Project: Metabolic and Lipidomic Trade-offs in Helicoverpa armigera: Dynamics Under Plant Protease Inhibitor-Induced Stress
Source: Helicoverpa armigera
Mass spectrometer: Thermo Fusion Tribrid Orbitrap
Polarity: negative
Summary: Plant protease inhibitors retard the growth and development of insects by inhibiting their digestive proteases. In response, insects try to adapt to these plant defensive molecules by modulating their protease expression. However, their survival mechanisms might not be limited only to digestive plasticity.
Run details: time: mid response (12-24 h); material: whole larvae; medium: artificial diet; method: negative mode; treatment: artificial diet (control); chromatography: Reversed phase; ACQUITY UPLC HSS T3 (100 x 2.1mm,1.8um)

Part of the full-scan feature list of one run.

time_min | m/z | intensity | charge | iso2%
12.81 | 952.587 | 1.3e4 | 1 | -
12.81 | 755.516 | 1.3e4 | - | -
12.81 | 807.641 | 9.4e3 | - | -
12.81 | 934.577 | 9.3e3 | - | -
12.87 | 630.561 | 6.9e4 | 1 | 22
12.87 | 660.571 | 3.8e4 | 1 | 29
12.87 | 738.587 | 2.0e4 | 1 | -
12.87 | 708.577 | 2.0e4 | - | -
12.87 | 929.576 | 1.9e4 | 1 | -
12.87 | 1065.550 | 1.3e4 | - | -
12.87 | 706.600 | 1.1e4 | - | -
12.87 | 624.593 | 9.7e3 | - | -
12.90 | 1007.591 | 5.7e4 | 1 | -
12.90 | 716.598 | 5.4e4 | 1 | 28
12.90 | 793.601 | 4.5e4 | 1 | 32
12.90 | 694.600 | 4.4e4 | 1 | -
12.90 | 714.627 | 3.7e4 | 1 | -
12.90 | 861.588 | 3.2e4 | 1 | 31
12.90 | 770.608 | 3.1e4 | 1 | -
12.90 | 636.594 | 3.1e4 | - | -
12.90 | 1143.566 | 1.8e4 | 1 | -
12.90 | 817.578 | 1.8e4 | - | -
12.90 | 675.571 | 1.6e4 | - | -
12.90 | 709.579 | 1.6e4 | - | -
12.90 | 1094.530 | 1.6e4 | 1 | -
12.90 | 824.618 | 1.4e4 | - | -
12.93 | 815.629 | 7.5e4 | 1 | -
12.93 | 743.605 | 3.9e4 | 1 | -
12.93 | 1075.579 | 3.3e4 | 1 | -
12.96 | 849.599 | 2.4e4 | - | -
12.96 | 952.628 | 2.1e4 | - | -
12.96 | 883.617 | 1.6e4 | - | -
12.96 | 473.283 | 1.4e4 | - | -
12.96 | 786.602 | 1.0e4 | - | -
12.99 | 994.599 | 7.9e4 | 1 | 20
12.99 | 641.537 | 4.1e4 | 1 | -
12.99 | 674.567 | 2.7e4 | - | -
12.99 | 997.563 | 1.3e4 | - | -
12.99 | 917.587 | 1.2e4 | - | -
12.99 | 812.618 | 1.1e4 | - | -
13.02 | 835.655 | 5.4e4 | 1 | 16
13.02 | 931.725 | 3.9e4 | 1 | -
13.02 | 978.753 | 3.4e4 | 1 | -
13.02 | 724.611 | 2.7e4 | 1 | -
13.02 | 642.560 | 2.2e4 | 1 | -
13.02 | 631.508 | 2.0e4 | 1 | -
13.02 | 984.571 | 1.4e4 | 1 | -
13.02 | 1164.516 | 1.4e4 | - | -
13.02 | 1020.616 | 9.7e3 | - | -
13.05 | 826.595 | 6.8e4 | 1 | -
13.05 | 1062.586 | 5.3e4 | 1 | 19
13.05 | 850.595 | 4.4e4 | 1 | -
13.05 | 754.657 | 3.8e4 | 1 | -
13.05 | 949.728 | 3.5e4 | 1 | 39
13.05 | 894.582 | 3.1e4 | 1 | -
13.05 | 848.596 | 3.0e4 | - | -
13.05 | 918.583 | 2.1e4 | 1 | -
13.05 | 986.570 | 1.8e4 | - | -
13.05 | 903.643 | 1.5e4 | 1 | -
13.05 | 1198.561 | 1.3e4 | - | -
13.05 | 1052.557 | 1.2e4 | 1 | 91
13.05 | 1030.553 | 1.1e4 | - | -
13.08 | 1004.769 | 2.9e4 | 1 | -
13.08 | 962.568 | 1.8e4 | 1 | -
13.08 | 443.248 | 1.7e4 | - | -
13.08 | 947.712 | 1.3e4 | - | -
13.11 | 495.479 | 8.4e4 | 1 | -
13.11 | 873.628 | 5.8e4 | 1 | -
13.11 | 1130.573 | 2.7e4 | 1 | -
13.11 | 699.590 | 1.7e4 | - | -
13.11 | 1009.604 | 1.7e4 | 1 | -
13.11 | 1120.545 | 1.0e4 | 1 | -
13.14 | 674.587 | 9.5e4 | 1 | 28
13.14 | 728.642 | 8.0e4 | 1 | 14
13.14 | 696.616 | 6.8e4 | 1 | -
13.14 | 708.616 | 6.5e4 | 1 | -
13.14 | 784.624 | 5.5e4 | 1 | -
13.14 | 800.619 | 4.9e4 | - | -
13.14 | 752.602 | 3.3e4 | - | -
13.14 | 941.615 | 2.9e4 | 1 | -
13.14 | 644.576 | 2.7e4 | 1 | -
13.14 | 730.613 | 1.8e4 | - | -
13.14 | 339.200 | 1.7e4 | - | -
13.14 | 686.587 | 1.7e4 | - | -
13.14 | 916.584 | 1.6e4 | - | -
13.14 | 638.609 | 1.4e4 | - | -
13.14 | 868.605 | 1.3e4 | - | -
13.14 | 699.635 | 1.3e4 | - | -
13.14 | 948.715 | 1.3e4 | - | -
13.14 | 852.609 | 1.2e4 | - | -
13.14 | 1098.543 | 9.6e3 | - | -
13.17 | 740.642 | 6.8e4 | 1 | -
13.17 | 915.643 | 6.0e4 | 1 | 20
13.17 | 983.630 | 3.1e4 | 1 | -
13.17 | 701.605 | 2.4e4 | - | -
13.17 | 718.613 | 1.9e4 | 1 | -
13.17 | 1051.618 | 1.9e4 | 1 | -
13.17 | 843.632 | 1.8e4 | - | -
13.17 | 698.586 | 1.5e4 | - | -
13.17 | 687.590 | 1.2e4 | - | -
13.17 | 1119.605 | 9.3e3 | - | -
13.20 | 656.575 | 5.9e4 | 1 | 30
13.20 | 780.581 | 1.6e4 | - | -
13.23 | 826.634 | 5.2e4 | 1 | -
13.23 | 820.608 | 1.9e4 | 1 | -
13.23 | 894.620 | 1.6e4 | 1 | -
13.26 | 765.625 | 3.0e4 | 1 | -
13.26 | 953.620 | 1.6e4 | - | -
13.26 | 909.741 | 1.6e4 | 1 | -
13.26 | 859.654 | 1.2e4 | - | -
13.26 | 1089.594 | 1.0e4 | - | -
13.30 | 923.712 | 2.6e4 | 1 | -
13.30 | 925.729 | 2.4e4 | 1 | 31
13.30 | 886.634 | 2.3e4 | - | -
13.30 | 914.610 | 2.0e4 | - | -
13.30 | 982.597 | 1.3e4 | - | -
13.30 | 265.148 | 1.2e4 | - | -
13.30 | 833.383 | 1.2e4 | - | -
13.30 | 883.667 | 9.4e3 | - | -
13.33 | 980.769 | 5.6e4 | 1 | -
13.33 | 658.592 | 4.0e4 | 1 | 26
13.33 | 951.745 | 3.4e4 | 1 | 34
13.33 | 738.662 | 2.9e4 | 1 | -
13.33 | 700.602 | 2.7e4 | - | -
13.33 | 698.632 | 2.4e4 | - | -
13.33 | 768.673 | 1.8e4 | 1 | -
13.33 | 1021.607 | 1.4e4 | 1 | -
13.36 | 712.647 | 5.0e4 | 1 | -
13.36 | 455.102 | 4.8e4 | - | -
13.36 | 742.658 | 2.2e4 | 1 | -
13.36 | 325.184 | 1.5e4 | - | -
13.36 | 582.881 | 1.4e4 | - | -
13.36 | 310.174 | 9.2e3 | - | -
13.39 | 377.273 | 4.8e4 | - | -
13.39 | 680.620 | 4.2e4 | 1 | -
13.39 | 1006.785 | 3.1e4 | 1 | -
13.39 | 1033.607 | 1.3e4 | 1 | -
13.39 | 660.543 | 1.1e4 | - | -
13.39 | 736.608 | 1.0e4 | - | -
13.39 | 650.869 | 9.4e3 | - | -
13.42 | 849.671 | 4.9e4 | 1 | 19
13.42 | 897.632 | 4.5e4 | 1 | -
13.42 | 669.568 | 2.2e4 | - | -
13.42 | 965.619 | 2.1e4 | 1 | -
13.42 | 491.360 | 1.7e4 | - | -
13.42 | 311.169 | 1.3e4 | - | -
13.42 | 332.922 | 1.2e4 | - | -
13.42 | 1101.594 | 9.2e3 | - | -
13.45 | 453.926 | 5.0e4 | - | -
13.45 | 268.983 | 1.1e4 | - | -
13.48 | 783.630 | 4.0e4 | 1 | -
13.48 | 468.897 | 3.0e4 | - | -
13.48 | 536.884 | 2.8e4 | - | -
13.48 | 782.689 | 1.6e4 | 1 | -
13.48 | 739.641 | 1.2e4 | - | -
13.50 | 682.636 | 2.2e4 | 1 | -
13.50 | 446.906 | 1.7e4 | - | -
13.50 | 310.931 | 1.2e4 | - | -
13.50 | 910.616 | 1.2e4 | - | -
13.50 | 793.864 | 1.2e4 | - | -
13.50 | 312.973 | 1.2e4 | - | -
13.53 | 819.660 | 4.6e4 | 1 | 18
13.53 | 756.673 | 2.6e4 | 1 | -
13.53 | 810.638 | 1.3e4 | - | -
13.53 | 873.671 | 1.0e4 | 1 | -
13.56 | 724.647 | 2.0e4 | 1 | -
13.56 | 514.893 | 1.7e4 | - | -
13.56 | 715.847 | 1.1e4 | - | -
13.56 | 752.678 | 9.9e3 | - | -
13.59 | 694.636 | 4.8e4 | 1 | -
13.59 | 309.171 | 4.6e4 | - | -
13.59 | 523.510 | 3.2e4 | - | -
13.59 | 523.089 | 2.2e4 | - | -
13.59 | 400.909 | 1.9e4 | - | -
13.59 | 388.118 | 1.8e4 | - | -
13.59 | 872.640 | 1.8e4 | 1 | -
13.59 | 785.646 | 1.6e4 | - | -
13.59 | 405.203 | 1.3e4 | - | -
13.59 | 861.670 | 1.2e4 | - | -
13.59 | 378.276 | 1.2e4 | - | -
13.59 | 662.831 | 1.1e4 | - | -
13.59 | 828.649 | 1.1e4 | - | -
13.62 | 782.832 | 6.4e4 | 1 | 28
13.62 | 636.828 | 4.5e4 | - | -
13.62 | 361.163 | 4.2e4 | - | -
13.62 | 570.837 | 3.6e4 | - | -
13.62 | 638.825 | 2.9e4 | - | -
13.62 | 767.641 | 2.8e4 | - | -
13.62 | 378.918 | 1.9e4 | - | -
13.62 | 522.915 | 1.7e4 | - | -
13.62 | 840.790 | 1.7e4 | - | -
13.62 | 726.663 | 1.6e4 | 1 | -
13.62 | 908.777 | 1.4e4 | - | -
13.62 | 526.856 | 1.3e4 | - | -
13.62 | 990.789 | 1.2e4 | - | -
13.62 | 458.868 | 1.1e4 | - | -
13.62 | 996.822 | 1.1e4 | - | -
13.62 | 696.784 | 9.9e3 | - | -
13.62 | 311.202 | 9.6e3 | - | -
13.62 | 311.186 | 9.5e3 | - | -
13.62 | 235.926 | 9.3e3 | - | -
13.65 | 714.844 | 8.8e4 | - | -
13.65 | 792.860 | 7.1e4 | - | -
13.65 | 568.840 | 5.4e4 | - | -
13.65 | 860.848 | 4.3e4 | 1 | -
13.65 | 850.819 | 4.1e4 | 1 | 27
13.65 | 341.109 | 4.1e4 | - | -
13.65 | 704.815 | 3.8e4 | - | -
13.65 | 401.925 | 3.0e4 | - | -
13.65 | 772.803 | 3.0e4 | - | -
13.65 | 716.841 | 2.7e4 | - | -
13.65 | 604.872 | 2.5e4 | - | -
13.65 | 928.835 | 2.3e4 | - | -
13.65 | 706.812 | 2.0e4 | - | -
13.65 | 982.784 | 1.7e4 | - | -
13.65 | 964.793 | 1.6e4 | - | -
13.65 | 527.872 | 1.5e4 | - | -
13.65 | 594.843 | 1.5e4 | - | -
13.65 | 626.799 | 1.4e4 | - | -
13.65 | 986.794 | 1.3e4 | - | -
13.65 | 595.859 | 1.3e4 | - | -
13.65 | 842.787 | 1.3e4 | - | -
13.65 | 694.787 | 1.1e4 | - | -
13.65 | 628.796 | 1.1e4 | - | -
13.68 | 512.878 | 6.1e4 | 1 | -
13.68 | 899.647 | 4.5e4 | 1 | -
13.68 | 1008.800 | 3.5e4 | 1 | 33
13.68 | 469.913 | 3.0e4 | - | -
13.68 | 918.806 | 2.1e4 | - | -
13.68 | 605.888 | 2.0e4 | - | -
13.68 | 818.628 | 1.9e4 | 1 | -
13.68 | 774.800 | 1.7e4 | - | -
13.68 | 672.860 | 1.6e4 | - | -
13.68 | 673.876 | 1.5e4 | - | -
13.68 | 558.811 | 1.2e4 | - | -
13.68 | 740.847 | 1.2e4 | - | -
13.68 | 591.077 | 1.1e4 | - | -
13.71 | 379.269 | 3.0e4 | - | -
13.71 | 696.652 | 2.9e4 | 1 | -
13.71 | 377.086 | 1.8e4 | - | -
13.71 | 967.635 | 1.8e4 | - | -
13.71 | 1132.588 | 1.7e4 | - | -
13.71 | 997.617 | 1.7e4 | 1 | -
13.71 | 766.694 | 1.5e4 | - | -
13.71 | 492.821 | 1.4e4 | - | -
13.71 | 429.151 | 1.3e4 | - | -
13.71 | 770.688 | 1.0e4 | 1 | -
13.74 | 740.678 | 2.1e4 | 1 | -
13.74 | 708.651 | 1.2e4 | 1 | -
13.74 | 1035.622 | 1.1e4 | 1 | -
13.77 | 928.626 | 6.3e4 | 1 | 17
13.77 | 236.105 | 2.2e4 | - | -
13.77 | 851.615 | 9.5e3 | - | -
13.80 | 1064.601 | 2.0e4 | 1 | -
13.80 | 850.610 | 1.1e4 | - | -
13.82 | 996.613 | 2.8e4 | - | -
13.82 | 835.627 | 2.5e4 | 1 | -
13.82 | 968.638 | 1.1e4 | - | -
13.82 | 903.614 | 9.6e3 | - | -
13.84 | 298.247 | 1.4e4 | - | -
13.84 | 255.160 | 1.1e4 | - | -
13.87 | 794.622 | 6.4e4 | 1 | 17
13.87 | 992.805 | 1.3e4 | - | -
13.87 | 912.670 | 9.4e3 | 1 | -
13.89 | 784.704 | 1.2e4 | 1 | -
13.89 | 422.836 | 1.2e4 | - | -
13.89 | 710.667 | 1.1e4 | 1 | -
13.92 | 537.900 | 2.6e4 | - | -
13.92 | 371.901 | 1.4e4 | - | -
13.92 | 980.618 | 9.3e3 | 1 | -
13.94 | 434.862 | 3.5e4 | - | -
13.94 | 912.631 | 2.0e4 | 1 | -
13.94 | 459.884 | 1.8e4 | - | -
13.94 | 560.808 | 1.2e4 | - | -
13.94 | 439.888 | 1.2e4 | - | -
13.94 | 387.151 | 1.1e4 | - | -
13.94 | 754.693 | 9.3e3 | - | -
13.98 | 844.644 | 6.8e4 | 1 | 15
13.98 | 722.667 | 1.7e4 | 1 | -
13.98 | 720.585 | 1.7e4 | - | -
13.98 | 386.940 | 1.4e4 | - | -
13.98 | 490.824 | 1.2e4 | - | -
13.98 | 230.900 | 1.1e4 | - | -
13.98 | 507.876 | 1.0e4 | - | -
14.00 | 502.850 | 3.7e4 | - | -
14.00 | 318.952 | 1.5e4 | - | -
14.00 | 901.663 | 1.3e4 | 1 | -
14.00 | 307.922 | 1.1e4 | - | -
14.00 | 1090.616 | 9.5e3 | - | -
14.03 | 1022.629 | 2.0e4 | 1 | -
14.03 | 253.145 | 1.5e4 | - | -
14.05 | 409.311 | 1.9e4 | - | -
14.05 | 249.964 | 1.4e4 | - | -
14.07 | 954.642 | 3.5e4 | 1 | 19
14.07 | 833.676 | 3.4e4 | 1 | 18
14.07 | 299.919 | 2.2e4 | - | -
14.07 | 394.971 | 1.0e4 | - | -
14.10 | 887.658 | 7.2e4 | 1 | -
14.12 | 724.683 | 1.4e4 | 1 | -
14.12 | 768.709 | 1.3e4 | 1 | -
14.17 | 338.197 | 4.8e4 | - | -
14.17 | 1132.681 | 1.7e4 | 1 | -
14.19 | 333.938 | 2.8e4 | - | -
14.19 | 391.897 | 1.8e4 | - | -
14.19 | 511.885 | 1.7e4 | - | -
14.19 | 783.708 | 1.2e4 | - | -
14.19 | 845.675 | 1.0e4 | - | -
14.21 | 432.865 | 5.9e4 | - | -
14.21 | 500.853 | 5.7e4 | 1 | -
14.21 | 366.875 | 2.8e4 | - | -
14.21 | 424.833 | 1.1e4 | - | -
14.24 | 308.916 | 6.2e4 | - | -
14.24 | 364.878 | 4.3e4 | - | -
14.24 | 296.890 | 4.2e4 | - | -
14.24 | 298.887 | 2.9e4 | - | -
14.24 | 454.927 | 2.1e4 | - | -
14.24 | 228.903 | 1.9e4 | - | -
14.24 | 265.951 | 1.9e4 | - | -
14.24 | 341.146 | 1.8e4 | - | -
14.24 | 435.894 | 1.6e4 | - | -
14.24 | 323.909 | 1.2e4 | - | -
14.24 | 342.969 | 9.9e3 | - | -
14.28 | 257.052 | 3.1e4 | - | -
14.28 | 303.057 | 1.6e4 | - | -
14.28 | 362.167 | 9.6e3 | - | -
14.38 | 891.711 | 1.4e4 | 1 | -
14.48 | 442.894 | 1.3e4 | - | -
14.48 | 848.771 | 9.3e3 | - | -
14.50 | 374.906 | 2.9e4 | - | -
14.50 | 238.932 | 2.1e4 | - | -
14.51 | 306.919 | 3.9e4 | - | -
14.51 | 308.916 | 1.3e4 | - | -
14.60 | 920.746 | 1.8e4 | 1 | -
14.65 | 925.750 | 1.3e4 | 1 | -
14.70 | 919.743 | 3.0e4 | - | -
14.75 | 933.759 | 1.2e4 | 1 | -
14.76 | 455.102 | 1.1e4 | - | -
14.83 | 948.778 | 5.2e4 | 1 | -
14.87 | 947.774 | 8.1e4 | - | -
14.94 | 961.790 | 2.2e4 | - | -
14.95 | 931.780 | 1.5e4 | - | -
14.98 | 962.793 | 1.6e4 | 1 | -
15.01 | 932.783 | 9.6e3 | - | -
15.10 | 990.825 | 1.8e4 | - | -
15.16 | 989.821 | 2.7e4 | - | -
15.19 | 202.079 | 1.2e4 | - | -
15.24 | 959.811 | 1.8e4 | 1 | -
15.24 | 888.670 | 1.7e4 | 1 | -
15.28 | 1003.837 | 4.0e4 | 1 | 25
15.32 | 1017.853 | 1.1e4 | 1 | -
15.38 | 202.079 | 9.7e3 | - | -
15.47 | 915.689 | 3.1e4 | - | -
15.49 | 299.099 | 5.1e4 | 1 | 9
15.49 | 345.104 | 3.9e4 | - | -
15.49 | 257.176 | 1.1e4 | - | -
15.52 | 914.686 | 5.1e4 | - | -
15.57 | 362.167 | 9.7e3 | - | -
15.59 | 982.673 | 1.7e4 | - | -
15.59 | 312.973 | 9.5e3 | - | -
15.61 | 357.093 | 1.1e4 | - | -
15.63 | 387.151 | 9.8e3 | - | -
15.68 | 367.052 | 1.2e4 | - | -
15.75 | 338.197 | 6.0e4 | - | -
15.85 | 228.903 | 2.7e4 | - | -
15.85 | 288.859 | 1.7e4 | - | -
15.88 | 356.846 | 1.6e4 | - | -
15.91 | 424.834 | 2.6e4 | - | -
15.91 | 323.910 | 2.3e4 | - | -
15.91 | 354.849 | 2.0e4 | - | -
15.91 | 323.187 | 1.0e4 | - | -
15.94 | 339.201 | 1.8e4 | - | -
16.00 | 364.878 | 7.9e4 | - | -
16.03 | 361.164 | 4.6e4 | - | -
16.06 | 422.837 | 2.7e4 | - | -
16.09 | 366.875 | 5.5e4 | - | -
16.12 | 296.891 | 7.4e4 | - | -
16.12 | 491.360 | 2.2e4 | - | -
16.12 | 394.972 | 1.4e4 | - | -
16.15 | 326.984 | 1.2e4 | - | -
16.15 | 958.706 | 9.5e3 | - | -
16.18 | 694.787 | 5.7e4 | - | -
16.18 | 298.888 | 4.9e4 | - | -
16.18 | 558.812 | 4.4e4 | - | -
16.18 | 494.818 | 1.4e4 | - | -
16.21 | 490.824 | 3.9e4 | - | -
16.21 | 764.772 | 3.9e4 | - | -
16.21 | 492.821 | 3.7e4 | - | -
16.21 | 325.185 | 2.1e4 | - | -
16.21 | 230.900 | 1.9e4 | - | -
16.21 | 286.862 | 1.8e4 | - | -
16.21 | 708.810 | 1.6e4 | - | -
16.21 | 585.831 | 1.6e4 | - | -
16.21 | 550.780 | 1.6e4 | - | -
16.21 | 482.793 | 1.1e4 | - | -
16.21 | 329.234 | 1.1e4 | - | -
16.21 | 368.872 | 9.8e3 | - | -
16.24 | 626.800 | 5.4e4 | - | -
16.24 | 459.885 | 3.9e4 | - | -
16.24 | 898.750 | 2.6e4 | - | -
16.24 | 902.744 | 9.1e3 | - | -
